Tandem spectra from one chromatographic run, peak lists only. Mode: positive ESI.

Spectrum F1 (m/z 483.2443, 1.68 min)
m/z & Abund (%) \\
97.0275 & 20 \\
97.0661 & 27 \\
133.0470 & 23 \\
135.1183 & 54 \\
137.0582 & 21 \\
137.1324 & 21 \\
141.1271 & 26 \\
145.0288 & 17 \\
151.1121 & 17 \\
153.0612 & 19 \\
153.1284 & 60 \\
154.1325 & 29 \\
169.1207 & 17 \\
171.1360 & 100 \\
177.0539 & 26 \\
178.0564 & 30 \\
189.1514 & 67 \\
190.0860 & 23 \\
191.0699 & 19 \\
217.0393 & 17 \\
219.0612 & 15 \\
230.0942 & 15 \\
234.0260 & 18 \\
234.1080 & 19 \\
284.1062 & 20 \\
412.7059 & 16 \\
480.2197 & 15 \\
481.2006 & 18 \\

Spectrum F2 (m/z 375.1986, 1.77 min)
m/z & Abund (%) \\
95.0831 & 3 \\
123.1182 & 2 \\
137.0521 & 4 \\
147.1147 & 2 \\
152.0422 & 2 \\
175.0442 & 3 \\
177.0536 & 3 \\
193.0445 & 2 \\
229.1177 & 3 \\
242.1604 & 2 \\
260.9705 & 2 \\
268.0956 & 3 \\
271.1268 & 2 \\
272.0977 & 3 \\
294.7886 & 3 \\
311.8861 & 2 \\
326.0970 & 3 \\
333.8906 & 2 \\
335.0564 & 4 \\
336.3901 & 2 \\
341.1549 & 3 \\
357.2335 & 3 \\
372.8950 & 6 \\
373.0981 & 3 \\
373.1429 & 3 \\
373.1820 & 48 \\
373.6686 & 3 \\
375.1982 & 100 \\

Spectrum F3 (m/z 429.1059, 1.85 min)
m/z & Abund (%) \\
120.0813 & 4 \\
138.0921 & 4 \\
163.0972 & 4 \\
173.0592 & 5 \\
179.1468 & 4 \\
185.0114 & 4 \\
197.0463 & 4 \\
215.0572 & 5 \\
251.0950 & 4 \\
253.1110 & 17 \\
254.1068 & 6 \\
271.1214 & 58 \\
272.1235 & 5 \\
279.0903 & 12 \\
289.1327 & 7 \\
297.0995 & 19 \\
298.1004 & 7 \\
313.1293 & 9 \\
315.1101 & 100 \\
316.1144 & 8 \\
320.1157 & 4 \\
321.0944 & 4 \\
327.0983 & 4 \\
333.1259 & 6 \\
389.1413 & 6 \\
401.1059 & 7 \\
419.1238 & 4 \\
427.1564 & 4 \\

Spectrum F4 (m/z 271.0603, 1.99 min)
m/z & Abund (%) \\
120.0572 & 6 \\
120.0801 & 100 \\
121.0803 & 7 \\
146.0592 & 8 \\
166.0840 & 14 \\
172.0738 & 9 \\
188.0684 & 9 \\
194.0476 & 8 \\
196.0632 & 9 \\
202.0513 & 8 \\
202.0883 & 22 \\
206.0786 & 33 \\
207.0832 & 12 \\
220.0659 & 17 \\
221.0724 & 7 \\
222.0431 & 10 \\
226.0911 & 7 \\
228.0273 & 6 \\
237.0647 & 8 \\
238.0748 & 23 \\
240.0515 & 17 \\
246.0463 & 16 \\
249.0669 & 13 \\
252.0876 & 23 \\
253.0913 & 7 \\
256.1335 & 19 \\
264.0540 & 28 \\
271.0601 & 98 \\

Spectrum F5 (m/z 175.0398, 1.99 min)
m/z & Abund (%) \\
81.0708 & 40 \\
91.0528 & 100 \\
106.9917 & 53 \\
116.0333 & 72 \\
131.9711 & 45 \\
140.0125 & 57 \\
143.9636 & 38 \\
145.0287 & 51 \\
148.9969 & 26 \\
149.0577 & 53 \\
149.1336 & 60 \\
160.0166 & 62 \\
164.0380 & 68 \\
173.0394 & 92 \\

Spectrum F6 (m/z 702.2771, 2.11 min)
m/z & Abund (%) \\
85.0275 & 10 \\
121.0643 & 9 \\
145.0271 & 11 \\
149.0595 & 21 \\
149.0825 & 33 \\
150.0911 & 45 \\
151.0741 & 8 \\
151.0987 & 9 \\
152.0711 & 10 \\
170.0799 & 19 \\
175.0406 & 13 \\
177.0546 & 100 \\
178.0598 & 16 \\
207.0677 & 8 \\
291.0347 & 8 \\
321.0934 & 11 \\
325.1099 & 28 \\
326.1036 & 8 \\
339.1038 & 9 \\
374.0844 & 8 \\
487.1776 & 14 \\
507.1889 & 15 \\
615.1955 & 10 \\
636.2436 & 14 \\
685.2789 & 9 \\
699.7675 & 8 \\
700.2731 & 11 \\
702.2729 & 77 \\

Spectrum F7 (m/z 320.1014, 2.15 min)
m/z & Abund (%) \\
98.9751 & 25 \\
158.9963 & 16 \\
159.1019 & 12 \\
167.0714 & 39 \\
173.0547 & 13 \\
176.0303 & 13 \\
179.0759 & 12 \\
184.9834 & 14 \\
187.0754 & 23 \\
215.0525 & 12 \\
221.1164 & 14 \\
229.0745 & 12 \\
237.0621 & 15 \\
238.1323 & 12 \\
248.1329 & 14 \\
249.1132 & 91 \\
250.1196 & 18 \\
257.1183 & 12 \\
259.1760 & 13 \\
260.0627 & 12 \\
260.1005 & 12 \\
271.0518 & 13 \\
281.0084 & 15 \\
281.0771 & 20 \\
285.0446 & 11 \\
299.0766 & 12 \\
311.0900 & 12 \\
320.1001 & 100 \\

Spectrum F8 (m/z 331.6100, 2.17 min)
m/z & Abund (%) \\
98.9763 & 8 \\
110.9753 & 4 \\
116.9854 & 11 \\
133.0338 & 3 \\
145.0666 & 4 \\
149.0599 & 8 \\
158.9975 & 11 \\
161.0152 & 4 \\
167.0697 & 17 \\
168.0714 & 4 \\
177.0069 & 9 \\
181.0844 & 4 \\
187.0724 & 5 \\
189.0921 & 4 \\
195.0178 & 5 \\
218.0920 & 4 \\
219.0994 & 4 \\
221.1151 & 4 \\
247.0525 & 4 \\
249.1082 & 11 \\
302.0988 & 3 \\
311.1013 & 4 \\
320.1024 & 100 \\
320.2911 & 4 \\
320.3379 & 4 \\
321.1059 & 6 \\
327.0798 & 3 \\
329.1062 & 47 \\

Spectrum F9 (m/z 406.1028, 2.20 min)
m/z & Abund (%) \\
85.0256 & 34 \\
95.0835 & 9 \\
121.0280 & 12 \\
137.0605 & 14 \\
153.0137 & 10 \\
155.0358 & 9 \\
173.0607 & 11 \\
177.0074 & 14 \\
210.0173 & 12 \\
219.0170 & 17 \\
237.0250 & 11 \\
241.3045 & 15 \\
249.1196 & 13 \\
253.0585 & 11 \\
261.0607 & 10 \\
269.1118 & 9 \\
289.0670 & 9 \\
303.0882 & 14 \\
325.0715 & 17 \\
333.0595 & 12 \\
334.0859 & 18 \\
343.0898 & 17 \\
359.0420 & 10 \\
377.0587 & 23 \\
378.0502 & 10 \\
381.1566 & 11 \\
395.0682 & 17 \\
406.1022 & 100 \\

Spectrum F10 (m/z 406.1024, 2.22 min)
m/z & Abund (%) \\
109.1044 & 13 \\
137.0980 & 13 \\
145.0471 & 13 \\
156.0722 & 12 \\
165.0858 & 14 \\
175.0364 & 15 \\
177.0550 & 14 \\
179.0686 & 13 \\
195.0964 & 15 \\
207.1037 & 18 \\
207.1318 & 12 \\
210.0436 & 15 \\
211.0149 & 13 \\
224.0282 & 14 \\
225.0318 & 12 \\
225.1464 & 30 \\
233.0751 & 12 \\
244.9648 & 13 \\
247.0977 & 18 \\
251.1233 & 19 \\
287.0485 & 16 \\
294.0876 & 14 \\
302.1038 & 14 \\
308.1198 & 13 \\
333.1446 & 12 \\
369.1515 & 21 \\
395.0650 & 13 \\
406.1013 & 100 \\

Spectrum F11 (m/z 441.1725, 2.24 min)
m/z & Abund (%) \\
85.0266 & 4 \\
155.1430 & 12 \\
159.0357 & 4 \\
173.0925 & 6 \\
174.1574 & 7 \\
175.1489 & 8 \\
177.0561 & 8 \\
188.0709 & 5 \\
199.0771 & 6 \\
207.0620 & 7 \\
229.0807 & 5 \\
231.0508 & 6 \\
245.0643 & 9 \\
258.0948 & 6 \\
260.0018 & 4 \\
260.1610 & 10 \\
289.0535 & 17 \\
328.0053 & 4 \\
380.1232 & 4 \\
381.1065 & 6 \\
397.1831 & 5 \\
398.1949 & 4 \\
407.0653 & 6 \\
423.1377 & 5 \\
439.1606 & 8 \\
439.1963 & 5 \\
439.2296 & 26 \\
441.1725 & 100 \\

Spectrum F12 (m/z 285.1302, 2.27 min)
m/z & Abund (%) \\
84.0451 & 1 \\
128.0559 & 2 \\
135.1182 & 2 \\
159.1145 & 1 \\
163.0698 & 1 \\
167.1091 & 2 \\
175.0234 & 1 \\
180.0284 & 1 \\
185.0777 & 2 \\
198.0508 & 1 \\
199.0919 & 2 \\
201.0379 & 1 \\
207.1399 & 2 \\
219.0161 & 2 \\
219.0355 & 2 \\
220.0179 & 2 \\
226.0520 & 2 \\
226.0925 & 1 \\
240.0757 & 2 \\
242.0461 & 2 \\
243.0653 & 2 \\
258.0583 & 2 \\
262.0865 & 1 \\
267.1576 & 2 \\
272.0958 & 1 \\
273.0667 & 2 \\
283.1018 & 1 \\
285.1310 & 100 \\

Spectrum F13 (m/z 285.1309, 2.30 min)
m/z & Abund (%) \\
95.0861 & 9 \\
123.0419 & 6 \\
142.0329 & 5 \\
151.0249 & 6 \\
168.0555 & 9 \\
181.0451 & 11 \\
187.0576 & 5 \\
188.9827 & 5 \\
197.0764 & 6 \\
198.0585 & 6 \\
203.0243 & 10 \\
210.0486 & 6 \\
221.0294 & 9 \\
225.0251 & 6 \\
237.0909 & 7 \\
249.1463 & 8 \\
252.0670 & 9 \\
254.7443 & 10 \\
255.0173 & 6 \\
261.0250 & 11 \\
262.0633 & 7 \\
265.1566 & 6 \\
267.0922 & 11 \\
268.0641 & 7 \\
274.0933 & 6 \\
282.0808 & 7 \\
283.1396 & 13 \\
285.1288 & 100 \\

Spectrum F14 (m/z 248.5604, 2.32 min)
m/z & Abund (%) \\
98.9771 & 8 \\
109.1030 & 7 \\
115.0698 & 5 \\
118.0615 & 5 \\
124.9907 & 16 \\
127.0428 & 5 \\
135.1156 & 4 \\
151.0375 & 100 \\
152.0433 & 12 \\
156.0811 & 4 \\
173.0037 & 5 \\
176.0573 & 4 \\
177.0085 & 7 \\
177.0555 & 7 \\
179.0226 & 11 \\
179.1089 & 4 \\
203.0246 & 10 \\
203.0712 & 4 \\
203.1028 & 4 \\
206.9647 & 4 \\
207.0930 & 5 \\
221.0323 & 15 \\
223.0538 & 5 \\
226.0143 & 5 \\
234.0833 & 5 \\
234.9867 & 5 \\
237.0526 & 27 \\
246.0538 & 33 \\

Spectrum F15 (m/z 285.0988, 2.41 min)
m/z & Abund (%) \\
88.9059 & 25 \\
124.9940 & 23 \\
148.0470 & 22 \\
158.9957 & 25 \\
167.1160 & 26 \\
168.0586 & 21 \\
170.0509 & 27 \\
174.1327 & 21 \\
184.0680 & 22 \\
191.9307 & 22 \\
197.0193 & 21 \\
198.0661 & 24 \\
200.9993 & 38 \\
206.0788 & 26 \\
212.0663 & 45 \\
218.0765 & 31 \\
219.0191 & 32 \\
221.0670 & 25 \\
233.0745 & 53 \\
234.9497 & 26 \\
236.0350 & 28 \\
242.0806 & 62 \\
251.0850 & 100 \\
255.0616 & 25 \\
258.8941 & 25 \\
262.9486 & 30 \\
263.0674 & 22 \\
283.1241 & 23 \\

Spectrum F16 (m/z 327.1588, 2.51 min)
m/z & Abund (%) \\
116.0339 & 13 \\
132.0513 & 14 \\
134.0602 & 26 \\
137.0295 & 13 \\
137.0622 & 62 \\
150.0659 & 15 \\
162.0694 & 23 \\
174.9874 & 13 \\
189.0480 & 18 \\
192.0614 & 14 \\
207.0588 & 15 \\
211.0452 & 13 \\
219.0413 & 21 \\
223.0789 & 14 \\
239.0700 & 29 \\
259.0759 & 15 \\
271.0905 & 27 \\
276.0917 & 24 \\
279.0565 & 14 \\
281.0854 & 16 \\
285.1140 & 38 \\
297.1111 & 15 \\
303.1005 & 16 \\
306.0480 & 17 \\
311.2170 & 17 \\
325.1275 & 23 \\
325.1530 & 15 \\
327.1627 & 100 \\

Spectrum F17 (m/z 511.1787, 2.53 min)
m/z & Abund (%) \\
121.0266 & 9 \\
147.0437 & 5 \\
175.0150 & 7 \\
175.0410 & 9 \\
188.0691 & 7 \\
207.0632 & 42 \\
208.0655 & 10 \\
210.0833 & 9 \\
223.0964 & 17 \\
224.1038 & 4 \\
242.1179 & 21 \\
243.1188 & 9 \\
251.0651 & 11 \\
260.1297 & 9 \\
261.1331 & 6 \\
281.0779 & 13 \\
321.1107 & 5 \\
339.0739 & 6 \\
369.1119 & 12 \\
407.0861 & 5 \\
425.1392 & 66 \\
426.1396 & 16 \\
427.1551 & 6 \\
459.6555 & 5 \\
508.1738 & 31 \\
509.1733 & 13 \\
509.2584 & 5 \\
511.1802 & 100 \\

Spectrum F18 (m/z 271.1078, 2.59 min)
m/z & Abund (%) \\
107.0466 & 40 \\
131.0004 & 17 \\
138.0539 & 16 \\
142.0350 & 17 \\
147.0422 & 26 \\
151.0444 & 18 \\
171.0635 & 32 \\
173.0530 & 19 \\
184.0676 & 30 \\
208.9659 & 31 \\
214.0114 & 21 \\
217.0929 & 32 \\
222.0820 & 24 \\
223.0130 & 16 \\
230.0409 & 18 \\
237.0981 & 31 \\
238.0879 & 19 \\
243.0789 & 58 \\
246.0932 & 59 \\
249.0574 & 22 \\
249.3151 & 22 \\
255.1076 & 39 \\
258.0562 & 19 \\
259.8232 & 24 \\
260.1024 & 100 \\
262.0146 & 17 \\
269.1116 & 92 \\

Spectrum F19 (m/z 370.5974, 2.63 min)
m/z & Abund (%) \\
108.0420 & 12 \\
124.9926 & 12 \\
127.0369 & 13 \\
133.0249 & 32 \\
165.0586 & 17 \\
167.0676 & 20 \\
175.0398 & 28 \\
177.0538 & 47 \\
207.0652 & 68 \\
208.0668 & 43 \\
209.0816 & 12 \\
224.0206 & 13 \\
245.0371 & 14 \\
285.0013 & 13 \\
325.1065 & 22 \\
326.0191 & 18 \\
326.0716 & 100 \\
326.2013 & 14 \\
327.1559 & 23 \\
335.0767 & 19 \\
341.1293 & 13 \\
342.1416 & 13 \\
347.0203 & 14 \\
347.0848 & 13 \\
350.0742 & 15 \\
351.1046 & 20 \\
353.1064 & 12 \\
355.1205 & 16 \\

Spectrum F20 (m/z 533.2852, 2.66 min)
m/z & Abund (%) \\
145.0291 & 5 \\
145.0474 & 5 \\
147.0430 & 8 \\
148.0433 & 6 \\
160.0747 & 5 \\
175.0388 & 37 \\
176.0453 & 4 \\
177.0551 & 13 \\
201.0574 & 6 \\
206.0470 & 4 \\
207.0656 & 100 \\
208.0651 & 7 \\
215.1427 & 5 \\
262.0596 & 7 \\
283.1233 & 5 \\
290.0504 & 4 \\
293.0860 & 5 \\
305.0778 & 7 \\
337.1068 & 15 \\
352.1045 & 5 \\
355.1196 & 6 \\
369.0708 & 4 \\
369.1153 & 10 \\
420.1623 & 4 \\
517.1631 & 14 \\
518.1628 & 4 \\
531.2382 & 5 \\
533.2847 & 42 \\

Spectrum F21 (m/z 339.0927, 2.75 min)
m/z & Abund (%) \\
97.0166 & 14 \\
115.0047 & 12 \\
123.0443 & 12 \\
126.0346 & 14 \\
135.0005 & 23 \\
137.0610 & 32 \\
143.0035 & 17 \\
145.0281 & 36 \\
147.0421 & 12 \\
149.0614 & 20 \\
161.0100 & 12 \\
177.0558 & 100 \\
178.9984 & 15 \\
179.0287 & 15 \\
179.0667 & 26 \\
186.1132 & 12 \\
204.0819 & 12 \\
238.9818 & 12 \\
242.0476 & 16 \\
247.0796 & 12 \\
255.0788 & 15 \\
285.1768 & 12 \\
287.0490 & 18 \\
303.0962 & 20 \\
305.0849 & 19 \\
325.0686 & 18 \\
325.0974 & 24 \\
337.1020 & 87 \\

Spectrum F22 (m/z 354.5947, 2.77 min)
m/z & Abund (%) \\
85.0212 & 9 \\
112.9897 & 15 \\
124.9894 & 12 \\
137.0585 & 10 \\
140.9861 & 9 \\
147.0003 & 9 \\
153.0176 & 11 \\
154.0397 & 9 \\
162.0652 & 9 \\
164.0645 & 10 \\
175.0396 & 15 \\
177.0563 & 12 \\
178.0550 & 11 \\
185.0613 & 11 \\
201.0596 & 37 \\
207.0637 & 8 \\
215.0104 & 11 \\
219.0153 & 9 \\
235.9991 & 9 \\
237.0322 & 13 \\
264.0725 & 12 \\
302.7865 & 8 \\
303.0881 & 36 \\
305.0858 & 22 \\
325.0808 & 79 \\
334.0764 & 26 \\
337.0701 & 9 \\
343.0872 & 100 \\

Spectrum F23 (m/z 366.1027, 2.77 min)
m/z & Abund (%) \\
81.0344 & 5 \\
119.0470 & 7 \\
147.0453 & 12 \\
153.0170 & 34 \\
154.0187 & 4 \\
158.9968 & 5 \\
161.0131 & 6 \\
175.0372 & 34 \\
176.0418 & 4 \\
177.0548 & 18 \\
195.0233 & 4 \\
201.0089 & 4 \\
203.0219 & 7 \\
207.0654 & 100 \\
208.0652 & 5 \\
219.0179 & 11 \\
237.0292 & 14 \\
261.0535 & 10 \\
303.0845 & 40 \\
304.0919 & 7 \\
325.0756 & 44 \\
326.0783 & 7 \\
334.0815 & 60 \\
343.0854 & 63 \\
344.0182 & 6 \\
344.0405 & 4 \\
351.1064 & 16 \\
359.0435 & 6 \\

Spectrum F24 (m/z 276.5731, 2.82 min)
m/z & Abund (%) \\
98.9748 & 9 \\
119.0514 & 18 \\
124.9895 & 19 \\
125.9922 & 8 \\
135.1198 & 10 \\
142.9756 & 8 \\
143.0019 & 16 \\
147.0426 & 22 \\
149.0231 & 10 \\
158.9957 & 16 \\
170.9951 & 12 \\
175.0391 & 50 \\
177.0107 & 8 \\
185.0161 & 11 \\
201.0319 & 8 \\
203.0226 & 37 \\
207.0632 & 100 \\
208.0665 & 14 \\
217.1162 & 7 \\
221.0311 & 36 \\
222.0439 & 46 \\
231.0520 & 17 \\
233.0553 & 8 \\
234.9517 & 10 \\
256.0628 & 42 \\
257.0838 & 12 \\
263.0411 & 9 \\
265.0617 & 17 \\

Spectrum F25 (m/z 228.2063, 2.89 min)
m/z & Abund (%) \\
130.0757 & 14 \\
131.0459 & 35 \\
140.0481 & 13 \\
144.9832 & 11 \\
145.0643 & 17 \\
155.0928 & 14 \\
156.1355 & 35 \\
157.1387 & 13 \\
158.0738 & 10 \\
159.0390 & 53 \\
165.0713 & 23 \\
171.0801 & 11 \\
173.0578 & 23 \\
175.0417 & 82 \\
177.0092 & 23 \\
183.1484 & 100 \\
185.0551 & 13 \\
186.9565 & 18 \\
187.0352 & 36 \\
187.9755 & 11 \\
189.0652 & 17 \\
191.1841 & 12 \\
199.0424 & 12 \\
201.0915 & 16 \\
211.0769 & 16 \\
213.0547 & 24 \\
214.0600 & 42 \\
222.0309 & 30 \\

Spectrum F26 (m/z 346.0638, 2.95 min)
m/z & Abund (%) \\
81.0342 & 12 \\
85.0256 & 8 \\
98.9761 & 16 \\
145.0175 & 8 \\
149.0578 & 8 \\
155.0814 & 10 \\
177.0089 & 9 \\
201.0070 & 9 \\
219.0167 & 15 \\
243.0190 & 31 \\
244.0701 & 9 \\
245.0368 & 13 \\
245.0989 & 9 \\
261.0306 & 21 \\
272.0745 & 10 \\
279.0347 & 8 \\
283.0175 & 9 \\
285.0310 & 11 \\
300.0080 & 8 \\
304.0908 & 8 \\
317.0328 & 13 \\
324.0660 & 17 \\
331.0233 & 10 \\
332.0099 & 8 \\
332.0509 & 43 \\
333.0649 & 13 \\
344.1976 & 8 \\
346.0608 & 100 \\

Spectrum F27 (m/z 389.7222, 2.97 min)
m/z & Abund (%) \\
86.0960 & 12 \\
112.0899 & 3 \\
122.8527 & 2 \\
130.0643 & 5 \\
132.0776 & 2 \\
159.0908 & 4 \\
169.0989 & 4 \\
185.1030 & 2 \\
195.0865 & 2 \\
209.1415 & 3 \\
216.1144 & 2 \\
239.1222 & 2 \\
254.1598 & 6 \\
285.0919 & 3 \\
291.3356 & 2 \\
298.1620 & 2 \\
333.1811 & 3 \\
334.1916 & 2 \\
340.2054 & 6 \\
340.6960 & 2 \\
354.2043 & 5 \\
354.7029 & 7 \\
375.7252 & 13 \\
376.2253 & 9 \\
376.7336 & 4 \\
381.2101 & 5 \\
381.7111 & 4 \\
389.7214 & 100 \\

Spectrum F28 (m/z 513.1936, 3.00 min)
m/z & Abund (%) \\
85.0267 & 6 \\
127.0362 & 7 \\
145.0479 & 15 \\
146.0594 & 4 \\
161.1004 & 5 \\
177.0544 & 10 \\
179.0648 & 5 \\
180.0785 & 4 \\
181.0489 & 5 \\
191.0339 & 5 \\
205.0817 & 5 \\
207.0656 & 7 \\
219.0190 & 6 \\
231.0596 & 8 \\
251.0620 & 5 \\
257.0833 & 5 \\
265.1053 & 7 \\
325.1195 & 4 \\
409.1448 & 11 \\
424.1511 & 6 \\
426.7355 & 6 \\
427.1574 & 57 \\
428.1656 & 16 \\
429.1445 & 4 \\
458.1279 & 6 \\
464.1646 & 4 \\
510.1278 & 6 \\
513.1927 & 100 \\

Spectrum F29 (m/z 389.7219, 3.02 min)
m/z & Abund (%) \\
86.0951 & 6 \\
123.1256 & 5 \\
132.0840 & 5 \\
143.0877 & 6 \\
150.0099 & 6 \\
165.0912 & 26 \\
171.0777 & 6 \\
175.0734 & 6 \\
189.0959 & 9 \\
194.0749 & 5 \\
195.1173 & 5 \\
207.0622 & 9 \\
207.1069 & 7 \\
254.1584 & 7 \\
272.1212 & 5 \\
294.1131 & 5 \\
305.6698 & 5 \\
306.6997 & 6 \\
308.1174 & 6 \\
337.1041 & 14 \\
340.2087 & 24 \\
340.7038 & 6 \\
341.1107 & 6 \\
355.0869 & 7 \\
371.1562 & 6 \\
375.7131 & 6 \\
379.1107 & 5 \\
389.7228 & 100 \\

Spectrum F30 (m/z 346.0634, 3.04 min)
m/z & Abund (%) \\
81.0324 & 31 \\
99.0456 & 32 \\
110.9791 & 40 \\
137.0605 & 31 \\
147.0540 & 47 \\
158.9967 & 53 \\
165.0943 & 31 \\
201.0060 & 48 \\
202.0156 & 29 \\
215.0255 & 31 \\
234.1082 & 31 \\
237.9930 & 26 \\
258.0150 & 29 \\
263.0062 & 26 \\
283.0580 & 32 \\
289.0477 & 26 \\
295.1331 & 27 \\
303.0518 & 58 \\
317.0633 & 44 \\
323.2632 & 26 \\
325.0599 & 50 \\
325.0990 & 30 \\
326.1217 & 34 \\
331.0467 & 36 \\
332.0560 & 51 \\
333.0535 & 35 \\
333.1094 & 32 \\
346.0644 & 100 \\

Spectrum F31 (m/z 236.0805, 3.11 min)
m/z & Abund (%) \\
79.0521 & 10 \\
81.0676 & 6 \\
93.0637 & 5 \\
101.0076 & 6 \\
107.0872 & 21 \\
121.0641 & 6 \\
121.1003 & 23 \\
133.0966 & 5 \\
143.0008 & 32 \\
149.0953 & 57 \\
150.1007 & 6 \\
158.9956 & 10 \\
161.0128 & 27 \\
163.0015 & 7 \\
167.1000 & 10 \\
177.0092 & 8 \\
179.0219 & 12 \\
185.1003 & 6 \\
189.0906 & 6 \\
193.0666 & 8 \\
195.0199 & 7 \\
196.0261 & 7 \\
201.0490 & 6 \\
203.0220 & 100 \\
212.0634 & 5 \\
221.0338 & 20 \\
233.0316 & 6 \\
236.0766 & 14 \\

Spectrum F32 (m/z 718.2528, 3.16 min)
m/z & Abund (%) \\
131.0486 & 4 \\
137.0598 & 16 \\
138.0603 & 6 \\
146.0565 & 4 \\
151.0385 & 18 \\
160.0501 & 3 \\
163.0749 & 4 \\
167.0694 & 4 \\
177.0552 & 11 \\
181.0487 & 16 \\
189.0914 & 4 \\
191.0708 & 56 \\
192.0685 & 6 \\
205.0884 & 3 \\
207.0673 & 6 \\
209.0806 & 100 \\
210.0832 & 10 \\
211.0814 & 4 \\
223.0446 & 13 \\
263.0898 & 8 \\
312.0873 & 6 \\
330.1047 & 6 \\
355.1151 & 9 \\
387.1427 & 78 \\
388.1472 & 19 \\
417.1517 & 12 \\
716.3216 & 4 \\
718.2468 & 6 \\

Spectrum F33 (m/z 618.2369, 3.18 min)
m/z & Abund (%) \\
99.0474 & 7 \\
117.0341 & 6 \\
131.0869 & 7 \\
145.0303 & 13 \\
162.0640 & 7 \\
177.0889 & 7 \\
179.0891 & 9 \\
184.0275 & 7 \\
207.0663 & 33 \\
211.1117 & 9 \\
249.0916 & 8 \\
262.1346 & 7 \\
317.0666 & 11 \\
325.1031 & 7 \\
347.1059 & 8 \\
355.1099 & 23 \\
389.2100 & 9 \\
425.2280 & 10 \\
427.1536 & 7 \\
477.2621 & 7 \\
529.2455 & 18 \\
547.0774 & 9 \\
572.2346 & 21 \\
581.2330 & 8 \\
615.2711 & 9 \\
616.1346 & 10 \\
616.2400 & 11 \\
618.2403 & 100 \\

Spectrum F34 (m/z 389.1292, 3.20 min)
m/z & Abund (%) \\
97.0294 & 22 \\
137.0921 & 19 \\
158.9935 & 15 \\
161.0062 & 14 \\
201.0583 & 21 \\
203.0207 & 22 \\
205.0903 & 17 \\
213.0614 & 21 \\
219.0229 & 18 \\
221.0328 & 14 \\
222.0634 & 20 \\
225.1106 & 14 \\
231.0725 & 13 \\
234.0656 & 42 \\
237.1134 & 15 \\
239.0552 & 18 \\
245.0289 & 13 \\
255.0770 & 25 \\
256.0776 & 17 \\
257.0734 & 14 \\
264.0767 & 13 \\
265.0825 & 49 \\
285.0529 & 17 \\
285.0783 & 50 \\
294.0870 & 52 \\
307.0919 & 42 \\
337.1037 & 100 \\
365.0677 & 13 \\

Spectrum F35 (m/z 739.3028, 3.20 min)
m/z & Abund (%) \\
109.0294 & 14 \\
137.0611 & 15 \\
137.0985 & 25 \\
161.0964 & 43 \\
165.0913 & 69 \\
177.0568 & 28 \\
179.1048 & 20 \\
189.0894 & 29 \\
201.0528 & 13 \\
207.0676 & 18 \\
207.1006 & 92 \\
208.1046 & 24 \\
225.1138 & 42 \\
277.0854 & 16 \\
325.1044 & 14 \\
333.1299 & 18 \\
337.1057 & 44 \\
351.1447 & 25 \\
355.1181 & 42 \\
369.1541 & 82 \\
370.1598 & 14 \\
387.1564 & 18 \\
477.1782 & 14 \\
495.1843 & 47 \\
513.1990 & 40 \\
514.1993 & 22 \\
531.2053 & 100 \\
532.2102 & 20 \\

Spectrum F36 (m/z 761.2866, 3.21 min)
m/z & Abund (%) \\
151.0378 & 5 \\
153.0546 & 6 \\
167.0676 & 5 \\
175.0368 & 6 \\
177.0524 & 15 \\
201.0531 & 4 \\
207.0614 & 6 \\
207.0995 & 6 \\
305.0838 & 4 \\
323.0931 & 6 \\
325.1137 & 7 \\
339.0880 & 5 \\
371.1113 & 6 \\
409.0701 & 6 \\
529.1929 & 7 \\
533.2087 & 6 \\
571.1979 & 16 \\
572.1993 & 7 \\
589.2081 & 53 \\
590.2098 & 20 \\
591.2136 & 6 \\
597.2004 & 7 \\
675.2440 & 34 \\
676.2548 & 5 \\
676.2784 & 5 \\
677.2493 & 5 \\
759.2601 & 5 \\
761.2843 & 100 \\

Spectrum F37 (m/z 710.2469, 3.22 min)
m/z & Abund (%) \\
153.0539 & 53 \\
154.0580 & 15 \\
171.1139 & 16 \\
177.0509 & 25 \\
179.0683 & 16 \\
182.0641 & 16 \\
204.0705 & 15 \\
206.1161 & 22 \\
207.0644 & 16 \\
237.0889 & 19 \\
293.0768 & 20 \\
321.0732 & 33 \\
323.0840 & 16 \\
325.1103 & 24 \\
337.1018 & 23 \\
339.1220 & 27 \\
354.1031 & 16 \\
355.1134 & 23 \\
369.1317 & 25 \\
370.1317 & 15 \\
407.1021 & 18 \\
468.1274 & 83 \\
468.6878 & 16 \\
469.1392 & 18 \\
500.1562 & 54 \\
516.1163 & 17 \\
530.1722 & 100 \\
531.1623 & 40 \\

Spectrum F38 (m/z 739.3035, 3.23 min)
m/z & Abund (%) \\
127.0387 & 33 \\
137.0556 & 22 \\
149.0623 & 17 \\
161.0951 & 36 \\
165.0916 & 31 \\
177.0554 & 50 \\
201.0527 & 56 \\
207.0687 & 30 \\
207.0992 & 35 \\
209.0795 & 16 \\
225.1131 & 18 \\
301.1105 & 17 \\
305.0836 & 20 \\
322.0782 & 18 \\
333.1378 & 19 \\
337.1045 & 88 \\
338.1058 & 17 \\
351.1408 & 27 \\
353.0947 & 20 \\
355.1190 & 100 \\
369.1576 & 54 \\
387.1700 & 20 \\
495.1793 & 46 \\
513.1973 & 43 \\
531.2043 & 52 \\
532.2140 & 36 \\
737.2051 & 20 \\
737.2412 & 17 \\

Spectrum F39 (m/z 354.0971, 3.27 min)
m/z & Abund (%) \\
119.0466 & 22 \\
127.0408 & 23 \\
137.0607 & 25 \\
147.0444 & 30 \\
167.0695 & 28 \\
179.0713 & 56 \\
205.0523 & 30 \\
206.0569 & 22 \\
207.0654 & 100 \\
212.0579 & 19 \\
221.0374 & 23 \\
224.0657 & 32 \\
226.0117 & 23 \\
229.0822 & 30 \\
249.0599 & 18 \\
271.0476 & 18 \\
278.0613 & 39 \\
278.0891 & 21 \\
279.0799 & 19 \\
287.0683 & 20 \\
296.0703 & 21 \\
299.0471 & 37 \\
305.0593 & 23 \\
311.0872 & 23 \\
312.1087 & 24 \\
345.0927 & 37 \\
348.0816 & 19 \\
351.0988 & 21 \\

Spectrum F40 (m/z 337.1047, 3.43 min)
m/z & Abund (%) \\
98.9748 & 16 \\
101.0226 & 9 \\
117.0357 & 6 \\
145.0974 & 6 \\
167.0697 & 10 \\
177.0534 & 15 \\
205.0504 & 5 \\
207.0641 & 10 \\
225.0857 & 5 \\
239.0894 & 6 \\
257.0903 & 6 \\
265.0803 & 7 \\
284.1222 & 5 \\
290.9057 & 6 \\
294.9178 & 5 \\
295.0974 & 6 \\
296.9213 & 5 \\
298.9882 & 6 \\
301.0695 & 8 \\
305.0625 & 5 \\
305.1178 & 6 \\
305.1395 & 10 \\
306.0678 & 6 \\
312.9269 & 5 \\
335.0771 & 5 \\
335.1397 & 5 \\
335.1892 & 9 \\
337.1058 & 100 \\

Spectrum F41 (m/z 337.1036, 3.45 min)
m/z & Abund (%) \\
122.0690 & 6 \\
126.1268 & 6 \\
128.1073 & 5 \\
131.0442 & 5 \\
137.0600 & 8 \\
153.0157 & 5 \\
167.0681 & 11 \\
177.0440 & 6 \\
181.0188 & 5 \\
181.0544 & 5 \\
183.1124 & 6 \\
247.0636 & 5 \\
262.0570 & 5 \\
266.0667 & 8 \\
271.1244 & 5 \\
276.9123 & 6 \\
286.0984 & 7 \\
289.0639 & 5 \\
293.0467 & 5 \\
293.0989 & 5 \\
303.0434 & 5 \\
307.0812 & 6 \\
312.9310 & 6 \\
318.1220 & 6 \\
322.7054 & 6 \\
326.0543 & 6 \\
330.1425 & 6 \\
337.1055 & 100 \\

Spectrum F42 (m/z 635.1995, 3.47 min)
m/z & Abund (%) \\
115.0111 & 12 \\
181.0484 & 20 \\
207.0647 & 25 \\
213.0526 & 18 \\
262.0575 & 13 \\
305.1006 & 13 \\
324.0955 & 12 \\
325.1110 & 20 \\
337.1049 & 17 \\
339.1235 & 21 \\
367.1158 & 27 \\
368.1230 & 17 \\
375.1791 & 12 \\
441.1946 & 13 \\
449.1000 & 12 \\
449.1686 & 13 \\
467.1754 & 36 \\
469.2097 & 14 \\
483.2055 & 13 \\
485.1893 & 41 \\
486.1915 & 16 \\
495.2756 & 18 \\
513.2792 & 14 \\
531.2822 & 14 \\
589.2000 & 20 \\
607.2024 & 12 \\
617.1932 & 24 \\
635.2021 & 100 \\

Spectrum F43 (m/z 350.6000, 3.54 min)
m/z & Abund (%) \\
124.9871 & 11 \\
177.0058 & 12 \\
189.0197 & 7 \\
206.0667 & 8 \\
207.0766 & 13 \\
213.1211 & 7 \\
221.0320 & 11 \\
243.0598 & 7 \\
249.0643 & 7 \\
254.0354 & 7 \\
263.0404 & 12 \\
263.0652 & 16 \\
265.0905 & 8 \\
272.0620 & 23 \\
273.0403 & 8 \\
276.8982 & 9 \\
281.0547 & 12 \\
287.0565 & 10 \\
288.0938 & 9 \\
293.0823 & 9 \\
297.1644 & 8 \\
307.0678 & 7 \\
307.0950 & 8 \\
315.0833 & 100 \\
325.1125 & 15 \\
326.1023 & 10 \\
337.0579 & 7 \\
337.1072 & 7 \\

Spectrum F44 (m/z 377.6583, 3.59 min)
m/z & Abund (%) \\
120.0830 & 1 \\
207.0784 & 1 \\
234.0930 & 1 \\
239.0766 & 1 \\
270.1124 & 1 \\
287.1338 & 1 \\
292.1121 & 1 \\
296.1269 & 1 \\
304.1251 & 1 \\
320.1271 & 1 \\
324.6503 & 2 \\
337.1159 & 1 \\
339.6525 & 1 \\
340.1531 & 1 \\
340.6537 & 2 \\
345.6529 & 2 \\
354.1494 & 2 \\
354.6549 & 10 \\
355.1608 & 3 \\
360.1511 & 3 \\
362.6533 & 9 \\
363.1519 & 3 \\
363.6642 & 1 \\
364.1600 & 1 \\
368.6535 & 10 \\
369.1584 & 4 \\
371.1649 & 1 \\
377.6587 & 100 \\

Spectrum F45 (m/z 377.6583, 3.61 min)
m/z & Abund (%) \\
164.0470 & 2 \\
176.0679 & 2 \\
178.7941 & 2 \\
204.1973 & 3 \\
217.0655 & 3 \\
235.1848 & 2 \\
247.0979 & 2 \\
249.1062 & 3 \\
263.1070 & 2 \\
292.1172 & 3 \\
331.1482 & 3 \\
332.6552 & 2 \\
340.6604 & 3 \\
341.1636 & 2 \\
345.1485 & 3 \\
347.6566 & 3 \\
348.6576 & 2 \\
354.1466 & 4 \\
354.6526 & 9 \\
355.1551 & 7 \\
358.1299 & 2 \\
361.7923 & 2 \\
362.6560 & 7 \\
363.1527 & 3 \\
367.6652 & 2 \\
368.6551 & 14 \\
369.1564 & 9 \\
377.6596 & 100 \\

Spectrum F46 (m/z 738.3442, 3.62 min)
m/z & Abund (%) \\
137.0609 & 6 \\
165.0920 & 5 \\
177.0555 & 11 \\
207.0701 & 10 \\
213.0945 & 5 \\
218.0495 & 6 \\
251.1338 & 5 \\
312.2154 & 5 \\
325.1102 & 11 \\
329.1326 & 5 \\
337.1021 & 5 \\
355.1167 & 7 \\
377.6555 & 10 \\
378.1564 & 14 \\
385.0833 & 7 \\
425.2355 & 5 \\
426.2336 & 5 \\
535.1665 & 6 \\
547.1614 & 6 \\
664.3513 & 6 \\
692.3566 & 6 \\
710.3520 & 5 \\
720.3175 & 7 \\
721.2980 & 7 \\
721.3521 & 6 \\
735.3502 & 11 \\
736.3659 & 50 \\
738.3405 & 100 \\

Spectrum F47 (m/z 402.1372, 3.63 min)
m/z & Abund (%) \\
98.9749 & 10 \\
105.0337 & 28 \\
151.0776 & 10 \\
177.0095 & 14 \\
179.0222 & 12 \\
183.0249 & 10 \\
195.0179 & 12 \\
201.0082 & 9 \\
205.0695 & 10 \\
208.0819 & 9 \\
227.0715 & 13 \\
233.0705 & 15 \\
235.0734 & 11 \\
245.0396 & 11 \\
269.0879 & 100 \\
270.1892 & 9 \\
271.1121 & 9 \\
277.0804 & 18 \\
278.0926 & 12 \\
289.0782 & 17 \\
298.0893 & 67 \\
307.0876 & 26 \\
311.1108 & 11 \\
316.1024 & 11 \\
320.1045 & 9 \\
341.0957 & 15 \\
350.1213 & 26 \\
371.1036 & 11 \\

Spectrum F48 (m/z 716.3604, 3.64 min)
m/z & Abund (%) \\
145.1006 & 9 \\
169.1273 & 13 \\
170.1367 & 11 \\
173.1305 & 10 \\
175.0381 & 10 \\
177.0488 & 11 \\
207.0663 & 16 \\
235.0755 & 11 \\
236.1044 & 13 \\
272.1261 & 15 \\
278.1284 & 10 \\
304.0817 & 11 \\
325.1066 & 15 \\
337.1070 & 14 \\
355.1262 & 14 \\
357.2031 & 9 \\
385.1298 & 13 \\
393.2643 & 10 \\
451.8028 & 12 \\
464.2467 & 10 \\
482.2711 & 12 \\
491.2090 & 23 \\
549.2121 & 12 \\
629.3007 & 10 \\
698.3286 & 13 \\
699.3543 & 10 \\
714.3784 & 32 \\
716.3537 & 100 \\

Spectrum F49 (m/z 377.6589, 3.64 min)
m/z & Abund (%) \\
83.0848 & 10 \\
85.0289 & 11 \\
90.0132 & 10 \\
131.0538 & 10 \\
136.9820 & 12 \\
147.1234 & 11 \\
168.9448 & 14 \\
177.0493 & 12 \\
189.1617 & 14 \\
191.0136 & 12 \\
217.1052 & 15 \\
223.0533 & 18 \\
223.1102 & 13 \\
231.0616 & 11 \\
234.0756 & 11 \\
238.1179 & 13 \\
246.0893 & 11 \\
264.1364 & 11 \\
267.1344 & 13 \\
285.7924 & 11 \\
290.1152 & 11 \\
300.8239 & 12 \\
302.1001 & 17 \\
314.0650 & 13 \\
314.1862 & 14 \\
362.6579 & 15 \\
365.1048 & 11 \\
377.6598 & 100 \\

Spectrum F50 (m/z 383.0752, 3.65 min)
m/z & Abund (%) \\
97.0303 & 7 \\
105.0332 & 100 \\
106.0384 & 18 \\
123.1231 & 7 \\
127.0340 & 7 \\
146.9941 & 6 \\
183.0601 & 8 \\
200.1004 & 7 \\
201.0561 & 8 \\
206.0772 & 8 \\
214.0920 & 7 \\
236.0747 & 8 \\
241.1196 & 7 \\
253.0894 & 9 \\
261.0370 & 8 \\
286.1318 & 6 \\
287.0616 & 6 \\
289.1325 & 7 \\
289.6903 & 7 \\
297.1132 & 6 \\
305.0491 & 8 \\
313.1497 & 12 \\
317.0618 & 10 \\
349.2331 & 7 \\
360.1314 & 7 \\
367.1164 & 7 \\
379.0798 & 11 \\
383.0762 & 21 \\

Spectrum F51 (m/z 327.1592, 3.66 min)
m/z & Abund (%) \\
117.0643 & 48 \\
121.0737 & 68 \\
123.1164 & 45 \\
191.0549 & 48 \\
197.0920 & 73 \\
203.0339 & 32 \\
205.0407 & 41 \\
207.0659 & 73 \\
209.0825 & 46 \\
210.0623 & 45 \\
227.0757 & 39 \\
228.0370 & 43 \\
239.0688 & 80 \\
255.0651 & 43 \\
263.1201 & 82 \\
271.0992 & 98 \\
272.0980 & 48 \\
275.0685 & 39 \\
275.1039 & 50 \\
281.9948 & 48 \\
285.1129 & 100 \\
296.0807 & 45 \\
297.1122 & 89 \\
298.0747 & 55 \\
315.0752 & 48 \\
319.0811 & 70 \\
325.0835 & 34 \\
325.1485 & 79 \\

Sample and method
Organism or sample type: Citrus sinensis
Mass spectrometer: maXis 4G
Preparation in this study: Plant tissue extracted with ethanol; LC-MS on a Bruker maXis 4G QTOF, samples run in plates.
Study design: Citrus trees in groves affected by huanglongbing (HLB, citrus greening) were sampled for leaves, roots and budwood, and extracted with ethanol for untargeted metabolomics. The design compares tissues and disease ratings across rootstocks, scions and groves.
Sample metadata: strain: Temple; hlb disease rating: 3; material: Budwood; genotype: rootstock: Cleopatra Mandarin
Title: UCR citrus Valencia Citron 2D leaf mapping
